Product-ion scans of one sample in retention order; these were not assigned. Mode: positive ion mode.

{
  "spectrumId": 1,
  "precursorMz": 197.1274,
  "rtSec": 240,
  "peaks": [[174.972, 999], [156.965, 430], [176.977, 215], [122.946, 194], [106.993, 185], [158.970, 181], [138.951, 173], [192.983, 159], [157.959, 154], [129.027, 124], [91.055, 122], [97.972, 119], [139.952, 119], [178.922, 111], [194.913, 111], [152.954, 108], [86.057, 101], [120.951, 101], [166.961, 101], [135.046, 98], [134.946, 96], [172.960, 95]]
}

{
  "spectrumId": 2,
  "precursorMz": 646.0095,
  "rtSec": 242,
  "peaks": [[644.004, 999], [646.017, 186], [231.150, 172], [471.150, 137], [158.089, 132], [478.141, 132], [382.423, 128], [464.979, 127], [522.262, 122], [612.270, 122], [125.072, 120], [201.123, 118], [277.015, 118], [308.341, 117], [126.057, 113], [267.077, 112], [448.188, 110], [457.244, 110], [519.028, 110], [555.915, 110], [110.077, 108], [423.804, 108]]
}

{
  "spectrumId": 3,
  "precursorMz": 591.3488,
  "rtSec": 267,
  "peaks": [[278.191, 999], [279.194, 201], [233.133, 187], [234.137, 36], [191.086, 31], [280.197, 25], [105.070, 25], [91.054, 23], [117.070, 22], [205.100, 14], [155.088, 14], [179.086, 13]]
}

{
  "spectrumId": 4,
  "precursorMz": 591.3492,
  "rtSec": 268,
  "peaks": [[278.191, 999], [279.194, 217], [233.133, 188], [117.071, 40], [234.136, 34], [191.086, 32], [105.070, 30], [280.197, 24], [205.101, 22], [155.086, 18], [91.055, 12], [178.079, 10]]
}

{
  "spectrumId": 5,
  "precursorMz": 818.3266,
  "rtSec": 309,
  "peaks": [[120.081, 999], [129.103, 955], [201.124, 442], [285.127, 312], [186.124, 294], [173.128, 288], [249.125, 286], [104.052, 256], [284.123, 252], [315.124, 252], [177.104, 242], [584.270, 242], [110.073, 240], [378.168, 238], [86.099, 234], [197.079, 230], [149.079, 226], [216.105, 226], [258.112, 226], [496.160, 226], [644.283, 226], [130.060, 224]]
}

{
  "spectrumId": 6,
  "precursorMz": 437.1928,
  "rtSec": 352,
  "peaks": [[437.193, 999], [232.051, 64], [308.906, 62], [394.835, 62], [339.854, 60], [388.350, 59], [339.385, 59], [175.063, 55], [305.895, 54], [86.098, 51], [162.927, 51], [322.886, 50], [342.851, 50], [263.919, 49], [309.903, 49], [223.935, 48], [285.108, 48], [341.295, 48], [372.834, 48], [232.936, 48], [276.056, 48], [422.732, 48]]
}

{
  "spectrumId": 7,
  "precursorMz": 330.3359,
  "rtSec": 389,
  "peaks": [[330.335, 999], [312.322, 395], [106.085, 169], [313.329, 127], [281.894, 122], [248.943, 118], [120.078, 115], [204.905, 115], [205.925, 112], [152.054, 108], [293.178, 106], [141.958, 102], [235.913, 102], [197.131, 99], [279.885, 99], [232.927, 97], [285.859, 97], [124.089, 96], [170.961, 96], [311.194, 96], [187.108, 93], [194.910, 91]]
}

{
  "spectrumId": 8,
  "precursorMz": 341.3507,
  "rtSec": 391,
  "peaks": [[296.294, 999], [297.299, 151], [341.347, 117], [237.880, 55], [289.328, 51], [299.895, 49], [103.126, 48], [148.012, 45], [300.157, 44], [322.390, 44], [334.381, 44], [86.102, 44], [200.957, 44], [102.972, 42], [125.094, 41], [121.104, 40], [299.090, 40], [329.897, 40], [188.932, 40], [265.900, 40], [137.135, 39], [245.062, 39]]
}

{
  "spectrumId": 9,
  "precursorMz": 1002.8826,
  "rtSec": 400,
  "peaks": [[474.165, 999], [231.082, 591], [587.245, 544], [244.096, 515], [298.102, 497], [248.106, 475], [359.139, 386], [475.161, 292], [597.852, 281], [200.105, 274], [299.107, 265], [101.069, 258], [315.129, 243], [385.207, 230], [201.127, 228], [458.141, 223], [1002.893, 223], [456.150, 214], [275.219, 201], [668.369, 194], [965.575, 185], [429.218, 181]]
}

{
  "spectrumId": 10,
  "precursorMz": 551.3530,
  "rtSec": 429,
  "peaks": [[551.355, 999], [155.067, 37], [465.246, 28], [270.315, 27], [240.947, 27], [171.063, 26], [287.148, 26], [340.880, 26], [156.076, 25], [158.977, 24], [188.062, 23], [193.169, 23], [466.253, 23], [508.295, 22], [284.875, 22], [328.872, 22], [142.055, 22], [240.839, 22], [262.123, 22], [269.112, 22], [339.216, 22], [492.933, 21]]
}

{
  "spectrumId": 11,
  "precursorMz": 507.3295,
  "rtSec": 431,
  "peaks": [[507.328, 999], [243.123, 55], [155.065, 41], [356.853, 36], [421.215, 35], [459.192, 35], [461.799, 34], [335.102, 31], [156.072, 31], [330.876, 29], [368.903, 29], [422.220, 29], [287.118, 29], [297.244, 29], [451.413, 29], [186.087, 28], [363.160, 28], [127.036, 27], [412.490, 27], [113.060, 26], [467.266, 26], [494.253, 26]]
}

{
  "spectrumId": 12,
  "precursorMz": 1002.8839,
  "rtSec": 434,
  "peaks": [[474.164, 999], [456.153, 630], [231.080, 539], [457.138, 510], [244.091, 507], [587.246, 476], [248.107, 429], [315.130, 392], [249.121, 387], [651.425, 332], [541.299, 327], [286.139, 322], [359.134, 311], [475.163, 309], [243.143, 306], [559.254, 290], [213.072, 288], [589.243, 288], [439.129, 272], [597.339, 272], [203.084, 269], [701.347, 261]]
}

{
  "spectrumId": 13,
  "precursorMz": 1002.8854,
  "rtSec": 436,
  "peaks": [[474.164, 999], [359.135, 455], [587.250, 404], [315.132, 378], [244.093, 331], [231.082, 316], [475.166, 302], [215.143, 237], [341.135, 207], [357.175, 201], [248.106, 180], [457.221, 178], [376.253, 171], [483.808, 171], [429.142, 166], [200.101, 160], [597.347, 150], [314.206, 145], [588.245, 145], [286.135, 144], [476.175, 142], [455.239, 141]]
}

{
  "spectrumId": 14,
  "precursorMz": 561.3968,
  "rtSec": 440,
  "peaks": [[561.397, 999], [339.216, 200], [313.391, 165], [413.820, 137], [173.136, 134], [377.023, 124], [178.973, 121], [301.878, 119], [398.869, 119], [295.164, 115], [157.133, 113], [444.819, 113], [382.846, 111], [282.151, 110], [322.245, 110], [200.003, 108], [443.177, 108], [393.780, 106], [542.313, 106], [386.039, 104], [231.189, 102], [275.119, 102]]
}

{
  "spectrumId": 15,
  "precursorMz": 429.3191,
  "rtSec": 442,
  "peaks": [[429.316, 999], [324.326, 306], [311.288, 110], [408.214, 108], [305.874, 97], [340.873, 93], [338.854, 84], [194.949, 82], [233.078, 82], [158.963, 80], [222.951, 77], [360.917, 77], [325.336, 76], [182.090, 75], [320.107, 75], [120.988, 74], [288.892, 73], [295.198, 71], [301.147, 71], [253.104, 70], [283.917, 70], [355.205, 70]]
}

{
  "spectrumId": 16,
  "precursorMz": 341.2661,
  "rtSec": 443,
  "peaks": [[341.265, 999], [295.218, 246], [339.220, 185], [296.292, 168], [113.029, 156], [137.109, 156], [211.068, 148], [243.143, 146], [287.209, 144], [300.705, 144], [334.168, 140], [256.117, 137], [116.968, 131], [139.041, 129], [301.215, 129], [109.101, 127], [131.088, 125], [300.199, 125], [295.194, 123], [251.172, 119], [254.900, 119], [184.032, 117]]
}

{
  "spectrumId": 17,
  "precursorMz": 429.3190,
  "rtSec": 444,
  "peaks": [[429.317, 999], [324.323, 323], [353.848, 170], [371.200, 168], [416.850, 159], [358.184, 157], [390.795, 153], [281.137, 149], [389.158, 149], [326.339, 142], [351.884, 134], [374.238, 134], [427.349, 134], [321.210, 132], [114.926, 130], [226.982, 130], [246.908, 130], [188.072, 128], [226.944, 125], [243.165, 125], [257.889, 125], [321.156, 125]]
}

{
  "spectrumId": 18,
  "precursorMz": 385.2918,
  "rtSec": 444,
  "peaks": [[385.292, 999], [327.224, 190], [355.216, 186], [383.314, 143], [339.213, 134], [167.017, 116], [311.013, 113], [290.896, 108], [170.849, 105], [337.207, 102], [207.122, 101], [84.044, 94], [255.071, 94], [117.067, 89], [198.081, 86], [299.792, 86], [168.003, 83], [356.224, 83], [342.229, 82], [359.195, 82], [190.959, 80], [271.927, 80]]
}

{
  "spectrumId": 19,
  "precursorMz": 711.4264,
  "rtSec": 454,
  "peaks": [[711.429, 999], [323.298, 130], [481.843, 111], [84.059, 108], [543.309, 108], [573.855, 102], [193.116, 99], [413.257, 97], [356.913, 95], [240.882, 94], [301.216, 94], [343.237, 91], [342.247, 88], [392.885, 88], [702.690, 86], [446.010, 85], [341.229, 83], [708.491, 83], [345.223, 82], [236.105, 80], [378.116, 80], [499.802, 80]]
}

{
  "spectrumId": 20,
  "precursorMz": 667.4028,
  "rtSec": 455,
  "peaks": [[667.403, 999], [343.231, 103], [421.339, 91], [334.241, 87], [614.121, 83], [136.089, 80], [362.062, 80], [409.174, 78], [572.817, 78], [461.838, 76], [622.029, 75], [229.075, 72], [291.239, 71], [495.740, 71], [155.074, 70], [245.162, 70], [346.897, 70], [422.858, 70], [537.302, 67], [286.054, 66], [403.149, 65], [448.832, 65]]
}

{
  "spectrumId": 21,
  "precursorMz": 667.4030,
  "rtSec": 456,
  "peaks": [[667.402, 999], [622.022, 114], [205.107, 72], [360.864, 70], [299.149, 65], [338.960, 64], [494.284, 63], [158.960, 62], [172.078, 61], [371.128, 61], [543.249, 61], [413.848, 60], [402.849, 59], [432.921, 57], [464.961, 56], [581.735, 55], [615.841, 54], [347.860, 53], [595.339, 53], [129.099, 52], [240.907, 52], [371.201, 52]]
}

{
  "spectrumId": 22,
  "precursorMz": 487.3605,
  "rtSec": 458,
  "peaks": [[487.362, 999], [184.939, 134], [354.888, 127], [412.842, 127], [351.988, 121], [246.125, 116], [302.896, 116], [414.779, 114], [288.916, 112], [197.140, 109], [172.942, 107], [343.819, 107], [348.201, 107], [311.188, 106], [199.823, 104], [474.223, 104], [258.895, 103], [391.837, 103], [201.163, 99], [376.274, 99], [163.044, 94], [321.196, 94]]
}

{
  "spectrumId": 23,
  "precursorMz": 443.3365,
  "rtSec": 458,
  "peaks": [[443.333, 999], [158.975, 118], [254.881, 116], [358.982, 116], [257.184, 115], [261.162, 111], [155.084, 108], [383.169, 103], [382.014, 102], [373.265, 99], [322.901, 97], [175.032, 92], [278.911, 91], [327.227, 91], [341.233, 89], [172.942, 87], [239.121, 87], [175.069, 84], [240.932, 83], [257.009, 83], [285.110, 80], [441.294, 80]]
}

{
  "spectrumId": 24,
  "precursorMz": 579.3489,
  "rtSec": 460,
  "peaks": [[579.349, 999], [199.053, 112], [577.414, 112], [284.196, 101], [301.144, 101], [330.889, 101], [242.151, 99], [240.138, 85], [487.106, 81], [576.411, 80], [497.374, 77], [338.894, 74], [544.904, 74], [271.154, 73], [455.235, 72], [66.062, 69], [159.093, 68], [285.174, 68], [410.829, 67], [381.855, 66], [129.107, 65], [155.064, 65]]
}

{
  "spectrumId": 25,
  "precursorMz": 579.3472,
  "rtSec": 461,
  "peaks": [[579.348, 999], [576.413, 185], [301.146, 148], [129.103, 123], [577.413, 112], [157.160, 87], [175.034, 86], [143.120, 80], [147.111, 80], [313.134, 80], [328.004, 79], [343.227, 79], [214.155, 77], [394.865, 77], [461.124, 77], [387.098, 75], [398.313, 75], [452.258, 75], [325.263, 74], [380.861, 74], [396.146, 73], [299.169, 72]]
}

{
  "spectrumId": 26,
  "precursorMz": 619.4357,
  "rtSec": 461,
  "peaks": [[540.006, 999], [477.988, 410], [619.438, 328], [558.015, 314], [393.969, 286], [455.987, 236], [413.975, 220], [475.994, 211], [351.962, 169], [541.011, 128], [415.972, 125], [331.953, 116], [125.992, 114], [289.944, 91], [248.978, 84], [290.931, 78], [457.993, 78], [287.948, 77], [395.963, 74], [269.937, 70], [349.961, 65], [494.001, 65]]
}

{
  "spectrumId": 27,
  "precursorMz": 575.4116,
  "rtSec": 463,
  "peaks": [[575.412, 999], [303.188, 393], [285.177, 250], [302.150, 132], [159.033, 112], [267.167, 108], [359.800, 100], [569.396, 97], [355.240, 96], [306.246, 94], [334.851, 92], [390.859, 90], [205.976, 89], [84.085, 87], [101.079, 87], [227.981, 87], [209.889, 86], [555.254, 86], [242.189, 85], [346.912, 83], [385.047, 83], [121.065, 82]]
}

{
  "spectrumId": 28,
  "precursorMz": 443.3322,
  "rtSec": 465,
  "peaks": [[443.334, 999], [149.109, 81], [394.672, 68], [307.217, 65], [390.866, 65], [358.052, 63], [385.176, 63], [441.264, 63], [174.039, 62], [222.927, 58], [339.802, 58], [225.096, 57], [249.015, 57], [329.204, 56], [207.176, 54], [258.886, 54], [260.963, 53], [328.152, 53], [354.371, 52], [149.061, 51], [273.177, 51], [373.234, 51]]
}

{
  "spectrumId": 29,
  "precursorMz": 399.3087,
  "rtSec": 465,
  "peaks": [[399.306, 999], [296.294, 122], [397.289, 115], [115.962, 114], [241.920, 86], [357.292, 86], [381.164, 81], [116.067, 78], [275.149, 77], [123.114, 76], [334.248, 76], [217.089, 75], [285.180, 75], [311.296, 75], [355.204, 75], [95.090, 73], [299.988, 73], [321.238, 71], [276.116, 68], [293.860, 68], [362.917, 68], [291.928, 67]]
}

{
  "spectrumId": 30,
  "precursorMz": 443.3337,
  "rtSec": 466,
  "peaks": [[443.333, 999], [237.234, 79], [327.058, 76], [367.194, 75], [174.039, 72], [82.988, 69], [120.043, 69], [387.305, 69], [305.234, 67], [218.083, 66], [367.251, 66], [429.453, 66], [218.936, 65], [248.946, 65], [134.017, 64], [227.918, 62], [299.001, 62], [341.227, 60], [441.288, 60], [129.097, 59], [193.122, 58], [329.273, 57]]
}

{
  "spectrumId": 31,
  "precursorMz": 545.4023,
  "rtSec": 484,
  "peaks": [[545.400, 999], [379.071, 58], [526.345, 57], [525.333, 56], [229.195, 52], [164.925, 51], [133.980, 49], [235.876, 46], [274.164, 46], [526.765, 46], [542.308, 43], [385.313, 42], [127.146, 42], [245.152, 41], [322.858, 41], [433.099, 41], [506.303, 41], [482.026, 39], [327.227, 38], [344.871, 38], [319.260, 37], [319.719, 37]]
}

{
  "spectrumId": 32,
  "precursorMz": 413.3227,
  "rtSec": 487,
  "peaks": [[413.323, 999], [294.904, 64], [411.300, 64], [371.255, 47], [135.009, 46], [330.887, 46], [367.205, 45], [155.020, 44], [258.864, 43], [303.013, 42], [300.864, 40], [166.089, 40], [308.913, 40], [330.313, 38], [216.996, 37], [137.098, 37], [176.041, 37], [222.905, 37], [240.921, 37], [198.129, 36], [331.169, 36], [346.231, 36]]
}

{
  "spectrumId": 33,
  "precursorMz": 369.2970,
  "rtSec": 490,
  "peaks": [[369.299, 999], [167.056, 176], [84.962, 162], [325.321, 157], [367.191, 148], [227.096, 146], [309.224, 146], [198.956, 141], [295.089, 141], [329.248, 139], [339.220, 139], [213.891, 134], [309.903, 134], [265.945, 132], [163.171, 127], [324.332, 123], [132.007, 120], [199.152, 120], [115.003, 118], [313.846, 118], [86.096, 116], [328.084, 116]]
}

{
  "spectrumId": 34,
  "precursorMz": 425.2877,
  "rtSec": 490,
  "peaks": [[425.286, 999], [240.923, 135], [331.209, 109], [290.192, 102], [324.323, 101], [368.724, 93], [288.163, 89], [289.146, 87], [150.970, 86], [127.115, 85], [124.089, 82], [123.081, 81], [262.906, 79], [191.831, 78], [225.894, 77], [303.058, 77], [107.088, 75], [331.318, 75], [156.984, 74], [338.294, 74], [360.849, 73], [182.066, 70]]
}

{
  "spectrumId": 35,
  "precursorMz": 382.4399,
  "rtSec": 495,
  "peaks": [[382.439, 999], [214.255, 129], [324.897, 51], [186.212, 47], [146.107, 45], [126.052, 44], [95.007, 43], [288.291, 43], [227.060, 42], [324.321, 38], [95.086, 37], [200.920, 37], [129.049, 37], [50.970, 36], [364.331, 35], [133.096, 34], [225.052, 34], [98.916, 33], [208.116, 33], [227.027, 33], [305.196, 33], [224.146, 33]]
}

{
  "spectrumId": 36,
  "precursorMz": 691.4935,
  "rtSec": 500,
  "peaks": [[691.493, 999], [226.953, 118], [185.020, 113], [419.257, 111], [498.781, 111], [373.238, 108], [283.267, 102], [329.154, 102], [400.817, 102], [604.528, 98], [299.190, 97], [342.240, 97], [360.851, 97], [477.815, 97], [258.912, 95], [304.190, 95], [380.826, 95], [622.023, 95], [365.148, 91], [420.809, 91], [240.915, 89], [325.252, 87]]
}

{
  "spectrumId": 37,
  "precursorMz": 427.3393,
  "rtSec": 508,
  "peaks": [[427.338, 999], [329.262, 90], [313.208, 89], [356.208, 85], [324.329, 78], [425.147, 77], [354.211, 76], [185.142, 72], [309.116, 72], [168.996, 70], [258.279, 70], [104.996, 66], [210.099, 66], [303.186, 64], [90.976, 63], [425.266, 63], [238.958, 62], [340.903, 62], [299.177, 61], [425.204, 61], [280.927, 59], [300.878, 59]]
}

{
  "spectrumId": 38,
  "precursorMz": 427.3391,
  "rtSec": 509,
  "peaks": [[427.339, 999], [158.963, 169], [425.496, 133], [160.999, 106], [324.328, 81], [381.244, 80], [175.090, 79], [352.220, 79], [101.053, 74], [189.104, 72], [259.139, 72], [335.183, 72], [240.926, 71], [315.111, 71], [108.030, 67], [167.931, 67], [264.896, 67], [365.190, 67], [221.068, 66], [337.253, 65], [425.280, 64], [359.236, 62]]
}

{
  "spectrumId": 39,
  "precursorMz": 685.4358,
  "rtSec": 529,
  "peaks": [[685.439, 999], [135.126, 174], [683.443, 139], [347.297, 135], [233.015, 133], [270.833, 127], [553.785, 123], [175.035, 121], [390.854, 121], [344.228, 119], [417.862, 115], [443.859, 115], [466.236, 115], [273.181, 113], [389.339, 113], [158.962, 111], [191.025, 111], [151.111, 109], [683.333, 109], [474.726, 107], [200.932, 105], [309.899, 105]]
}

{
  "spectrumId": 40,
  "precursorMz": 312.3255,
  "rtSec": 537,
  "peaks": [[312.324, 999], [310.308, 155], [310.255, 129], [149.032, 121], [121.100, 111], [188.825, 110], [271.170, 110], [117.108, 107], [309.189, 107], [116.110, 105], [97.100, 102], [151.068, 102], [158.194, 100], [254.082, 100], [81.071, 98], [255.119, 97], [190.992, 92], [100.074, 90], [184.890, 90], [214.220, 90], [167.095, 89], [185.115, 86]]
}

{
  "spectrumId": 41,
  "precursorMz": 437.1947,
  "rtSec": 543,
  "peaks": [[437.192, 999], [435.328, 161], [302.857, 151], [303.120, 133], [389.362, 131], [261.104, 128], [184.890, 117], [117.080, 109], [130.077, 109], [435.361, 109], [383.267, 107], [399.278, 107], [161.103, 105], [325.216, 102], [393.208, 102], [181.002, 96], [208.104, 96], [393.125, 96], [140.117, 95], [181.042, 95], [345.303, 95], [227.099, 91]]
}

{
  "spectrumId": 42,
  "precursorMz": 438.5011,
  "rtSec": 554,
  "peaks": [[438.503, 999], [327.222, 129], [175.153, 128], [242.297, 111], [422.054, 110], [139.015, 106], [225.089, 106], [147.005, 105], [149.025, 102], [270.315, 100], [342.244, 100], [184.897, 98], [125.132, 97], [187.154, 95], [171.078, 93], [303.161, 90], [222.207, 88], [233.088, 88], [235.071, 88], [124.865, 87], [149.078, 87], [236.099, 87]]
}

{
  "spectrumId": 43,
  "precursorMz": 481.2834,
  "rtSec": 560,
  "peaks": [[481.281, 999], [285.117, 123], [241.914, 101], [417.419, 101], [479.306, 98], [309.102, 90], [479.253, 90], [479.361, 90], [211.034, 88], [361.812, 88], [431.995, 87], [433.306, 87], [225.882, 85], [357.218, 85], [173.070, 84], [284.805, 82], [315.199, 82], [476.950, 82], [185.052, 80], [220.999, 80], [281.117, 80], [343.221, 80]]
}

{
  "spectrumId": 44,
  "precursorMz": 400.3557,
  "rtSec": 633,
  "peaks": [[400.356, 999], [355.210, 145], [245.184, 127], [233.077, 105], [398.340, 96], [162.998, 90], [381.328, 78], [265.084, 69], [384.327, 65], [232.209, 64], [380.315, 64], [266.182, 63], [191.073, 62], [355.267, 62], [234.006, 60], [374.126, 59], [398.239, 59], [167.998, 58], [286.203, 57], [398.401, 57], [231.156, 56], [276.341, 55]]
}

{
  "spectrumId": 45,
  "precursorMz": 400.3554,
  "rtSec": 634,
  "peaks": [[400.356, 999], [385.333, 126], [133.069, 116], [357.199, 114], [233.122, 110], [309.190, 104], [284.266, 101], [73.979, 100], [192.154, 99], [162.096, 96], [135.006, 94], [333.083, 90], [285.810, 89], [198.992, 87], [244.171, 79], [233.077, 77], [265.142, 76], [241.037, 74], [300.185, 74], [353.250, 74], [372.068, 73], [280.078, 71]]
}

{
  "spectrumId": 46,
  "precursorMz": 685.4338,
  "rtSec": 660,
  "peaks": [[685.432, 999], [683.432, 261], [177.047, 156], [571.387, 150], [213.020, 148], [176.923, 145], [380.195, 139], [313.906, 137], [248.019, 135], [243.060, 130], [235.209, 128], [510.320, 128], [417.058, 122], [468.131, 122], [295.321, 120], [349.959, 120], [358.874, 118], [343.220, 116], [529.374, 116], [158.970, 113], [313.184, 113], [355.976, 111]]
}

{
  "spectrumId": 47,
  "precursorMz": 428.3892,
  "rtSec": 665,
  "peaks": [[428.388, 999], [158.964, 133], [343.213, 109], [218.986, 68], [356.231, 68], [201.126, 66], [214.986, 59], [426.287, 56], [241.078, 55], [255.088, 55], [153.014, 53], [172.128, 53], [219.101, 52], [311.196, 52], [371.225, 51], [426.349, 51], [267.055, 50], [90.981, 48], [293.023, 48], [175.072, 47], [263.048, 47], [285.188, 47]]
}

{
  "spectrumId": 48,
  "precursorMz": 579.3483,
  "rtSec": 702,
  "peaks": [[579.348, 999], [345.229, 156], [327.227, 120], [397.161, 118], [275.047, 116], [369.209, 111], [395.107, 109], [278.201, 108], [539.295, 106], [196.022, 104], [299.191, 104], [398.239, 104], [255.062, 99], [90.978, 95], [148.981, 95], [401.140, 95], [575.333, 94], [279.104, 92], [308.917, 90], [533.342, 90], [158.973, 88], [278.855, 87]]
}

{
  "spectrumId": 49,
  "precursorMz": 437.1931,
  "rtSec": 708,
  "peaks": [[437.194, 999], [327.226, 162], [184.070, 136], [325.213, 129], [172.987, 119], [223.100, 119], [303.110, 117], [392.137, 116], [217.919, 114], [233.945, 114], [311.119, 114], [299.087, 112], [95.087, 106], [273.096, 106], [367.257, 106], [397.220, 106], [435.137, 106], [69.915, 101], [123.042, 101], [434.333, 101], [132.986, 99], [179.082, 97]]
}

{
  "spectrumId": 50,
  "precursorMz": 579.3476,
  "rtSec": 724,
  "peaks": [[579.350, 999], [327.222, 214], [577.405, 176], [412.967, 147], [175.037, 128], [275.031, 118], [195.011, 114], [444.157, 114], [263.071, 111], [289.062, 107], [477.233, 104], [479.215, 104], [247.090, 102], [406.292, 102], [376.163, 100], [255.054, 99], [255.091, 99], [558.135, 95], [279.204, 93], [411.204, 93], [536.408, 93], [445.209, 92]]
}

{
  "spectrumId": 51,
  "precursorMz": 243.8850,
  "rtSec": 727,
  "peaks": [[142.160, 999], [100.111, 353], [242.283, 317], [143.160, 188], [186.223, 177], [184.210, 174], [130.158, 150], [187.224, 108], [101.115, 101], [199.113, 99], [131.158, 96], [211.121, 95], [115.965, 92], [134.072, 92], [164.984, 90], [228.074, 90], [180.172, 87], [161.090, 86], [157.068, 84], [128.986, 83], [119.930, 77], [185.201, 77]]
}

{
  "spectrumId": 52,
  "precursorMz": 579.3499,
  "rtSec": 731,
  "peaks": [[579.349, 999], [233.072, 181], [373.233, 152], [275.806, 115], [193.008, 113], [328.229, 113], [494.242, 109], [143.872, 102], [576.430, 102], [437.181, 97], [327.231, 91], [343.217, 90], [273.082, 88], [296.932, 88], [402.263, 88], [351.272, 82], [359.189, 82], [520.455, 81], [90.887, 79], [299.194, 79], [325.209, 79], [374.010, 79]]
}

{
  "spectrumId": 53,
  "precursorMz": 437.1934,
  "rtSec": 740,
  "peaks": [[437.191, 999], [223.076, 162], [198.143, 160], [198.999, 156], [255.059, 142], [327.226, 126], [230.087, 124], [228.008, 122], [393.215, 122], [164.084, 120], [172.989, 120], [365.163, 120], [404.323, 120], [184.888, 118], [255.134, 118], [435.324, 118], [299.029, 116], [303.109, 116], [162.990, 110], [133.105, 108], [187.152, 108], [325.206, 108]]
}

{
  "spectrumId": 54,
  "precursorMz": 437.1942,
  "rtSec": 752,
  "peaks": [[437.195, 999], [222.981, 162], [165.063, 151], [357.346, 151], [163.036, 149], [267.061, 149], [204.919, 147], [365.228, 142], [435.396, 138], [179.111, 134], [200.163, 134], [221.003, 134], [231.026, 132], [270.143, 132], [435.326, 132], [158.965, 128], [371.208, 125], [317.296, 123], [242.288, 121], [435.178, 121], [284.151, 119], [369.205, 119]]
}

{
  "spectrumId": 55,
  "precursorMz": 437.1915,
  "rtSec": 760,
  "peaks": [[437.198, 999], [325.209, 210], [327.226, 150], [374.183, 144], [233.137, 140], [313.145, 140], [409.319, 140], [166.963, 133], [217.051, 133], [255.067, 133], [135.001, 131], [241.046, 131], [370.336, 131], [158.965, 123], [304.131, 123], [326.203, 123], [256.060, 121], [163.001, 116], [308.278, 116], [105.073, 114], [249.037, 114], [150.131, 110]]
}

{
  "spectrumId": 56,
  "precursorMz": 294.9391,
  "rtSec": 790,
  "peaks": [[115.964, 999], [117.960, 639], [133.974, 204], [254.281, 181], [132.967, 167], [118.965, 160], [213.944, 137], [136.071, 124], [95.090, 117], [158.965, 115], [151.965, 113], [116.971, 106], [93.068, 104], [135.973, 104], [196.114, 104], [255.284, 103], [293.187, 99], [229.956, 92], [179.106, 90], [189.123, 90], [143.000, 89], [194.084, 87]]
}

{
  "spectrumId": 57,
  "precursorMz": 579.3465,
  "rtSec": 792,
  "peaks": [[579.348, 999], [327.226, 144], [341.174, 119], [273.179, 113], [577.415, 109], [278.189, 107], [489.254, 98], [170.966, 96], [173.052, 95], [276.989, 95], [158.972, 93], [413.124, 92], [413.174, 92], [395.110, 90], [218.110, 88], [243.099, 88], [251.096, 88], [266.172, 88], [346.105, 88], [442.131, 88], [228.059, 87], [309.158, 84]]
}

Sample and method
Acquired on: maXis
Run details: run type: blank; method: C18 reverse phase, positive ESI LC-MS/MS
MassIVE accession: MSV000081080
